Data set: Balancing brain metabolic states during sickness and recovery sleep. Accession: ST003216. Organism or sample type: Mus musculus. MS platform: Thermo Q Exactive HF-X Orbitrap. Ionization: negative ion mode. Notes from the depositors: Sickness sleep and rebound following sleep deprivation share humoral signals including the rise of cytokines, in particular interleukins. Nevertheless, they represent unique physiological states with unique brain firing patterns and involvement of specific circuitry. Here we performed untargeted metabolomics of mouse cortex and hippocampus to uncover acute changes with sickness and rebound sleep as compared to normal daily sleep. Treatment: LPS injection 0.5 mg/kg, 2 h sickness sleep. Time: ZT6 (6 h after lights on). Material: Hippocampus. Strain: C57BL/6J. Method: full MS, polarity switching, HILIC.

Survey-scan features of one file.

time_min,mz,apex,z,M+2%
9.67,409.113,3.5e5,-,-
9.67,261.097,3.2e5,-,-
9.69,101.024,1.3e6,-,-
9.69,103.040,9.0e5,-,-
9.69,147.044,4.3e5,-,-
9.71,317.028,1.1e6,1,-
9.71,268.916,6.0e5,1,-
9.73,302.533,2.9e6,2,-
9.73,259.022,1.3e6,1,-
9.73,253.050,5.1e5,-,-
9.73,251.003,4.5e5,-,-
9.75,275.125,8.7e5,1,-
9.75,67.343,6.0e5,-,-
9.75,247.031,5.4e5,-,-
9.75,192.018,5.1e5,-,-
9.75,172.025,4.5e5,-,-
9.75,328.981,4.0e5,-,-
9.75,67.344,3.9e5,-,-
9.75,130.062,3.4e5,-,-
9.77,93.001,8.6e5,-,-
9.77,421.064,5.8e5,-,-
9.77,232.010,4.1e5,-,-
9.78,135.030,4.4e6,-,-
9.78,219.175,3.8e6,-,-
9.78,239.034,1.7e6,1,-
9.78,273.038,9.8e5,1,-
9.78,207.014,9.7e5,-,-
9.78,140.011,8.4e5,-,-
9.78,173.016,7.4e5,-,-
9.78,230.114,5.2e5,-,-
9.78,76.970,5.2e5,-,-
9.78,145.014,5.1e5,-,-
9.80,613.140,2.0e6,1,5
9.80,166.993,1.4e6,-,-
9.80,115.040,8.9e5,-,-
9.80,637.058,5.3e5,-,-
9.80,448.004,4.1e5,-,-
9.80,280.104,3.7e5,-,-
9.80,240.018,3.3e5,-,-
9.82,157.123,4.7e6,-,-
9.82,121.029,4.3e6,-,-
9.82,134.047,3.1e6,1,-
9.82,346.056,2.2e6,1,-
9.82,84.009,1.7e6,-,-
9.82,503.999,1.3e6,1,-
9.82,243.027,1.1e6,-,-
9.82,290.967,4.3e5,-,-
9.82,558.075,4.3e5,1,-
9.82,853.052,4.1e5,-,-
9.84,93.034,4.7e6,-,-
9.84,101.024,1.5e6,-,-
9.84,207.014,1.1e6,-,-
9.84,212.507,9.9e5,-,-
9.84,774.070,8.6e5,1,-
9.84,106.507,4.3e5,-,-
9.84,103.999,3.7e5,-,-
9.84,523.004,3.6e5,-,-
9.84,106.508,3.5e5,-,-
9.86,134.047,3.2e6,-,-
9.86,695.087,6.8e5,1,-
9.86,173.518,3.3e5,-,-
9.86,233.078,3.2e5,-,-
9.88,145.014,3.7e6,1,-
9.88,173.016,3.4e6,-,-
9.88,129.092,2.8e6,-,-
9.88,281.031,2.7e6,-,-
9.88,488.059,1.5e6,-,-
9.88,179.056,1.3e6,-,-
9.88,348.037,4.9e5,-,-
9.88,303.013,4.1e5,-,-
9.88,217.989,3.5e5,-,-
9.88,86.761,3.3e5,-,-
9.90,259.970,4.1e5,-,-
9.92,196.895,3.2e6,-,-
9.92,445.016,2.6e6,1,-
9.92,523.999,3.5e5,-,-
9.92,178.951,3.4e5,-,-
9.93,672.939,5.0e5,-,-
9.95,335.965,1.1e6,-,-
9.95,219.978,6.6e5,-,-
9.95,433.942,6.5e5,-,-
9.97,87.045,3.3e6,-,-
9.97,531.919,1.4e6,-,-
9.97,80.975,9.9e5,-,-
9.97,457.888,7.6e5,-,-
9.97,96.692,5.3e5,-,-
9.97,97.248,5.0e5,-,-
9.99,176.954,5.8e5,-,-
9.99,629.896,5.4e5,-,-
10.01,194.942,1.9e6,-,-
10.01,73.232,4.6e5,-,-
10.01,179.074,4.2e5,-,-
10.01,207.102,3.7e5,-,-
10.01,73.232,3.5e5,-,-
10.03,194.949,3.7e6,1,-
10.03,179.059,2.2e6,-,-
10.03,488.877,2.2e6,-,-
10.03,194.924,1.9e6,-,-
10.03,194.951,1.7e6,1,-
10.03,194.941,1.7e6,-,-
